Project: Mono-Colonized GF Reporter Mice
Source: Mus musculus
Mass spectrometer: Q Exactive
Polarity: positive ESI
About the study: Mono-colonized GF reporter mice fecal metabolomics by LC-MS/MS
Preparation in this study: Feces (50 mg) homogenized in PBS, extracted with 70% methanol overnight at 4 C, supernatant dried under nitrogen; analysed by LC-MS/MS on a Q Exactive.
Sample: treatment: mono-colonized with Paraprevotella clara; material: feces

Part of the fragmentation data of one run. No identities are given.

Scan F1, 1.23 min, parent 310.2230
         m/z  intensidade
=========================
     59.9659           40
     70.0655           82
     84.0810           65
     97.0649           94
     99.0440           42
    115.0756          100
    123.0805           59
    130.0502           59
    136.0762           65
    155.1069           74
    171.8289           55
    209.8888           51
    214.0296           47
    219.2471           49
    274.0934           56

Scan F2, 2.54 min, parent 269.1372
         m/z  intensidade
=========================
     97.0649           35
    107.0858           26
    109.0650           27
    111.0442           28
    113.0598           24
    121.0650           32
    123.0419           47
    123.0807           47
    135.0810           24
    139.0761           25
    139.1123           33
    149.0962           31
    151.0755           40
    153.0913           25
    155.0679           28
    171.0269           27
    173.0966           24
    175.0756           27
    181.0838           28
    193.1229           23
    233.1171           35
    269.1372          100
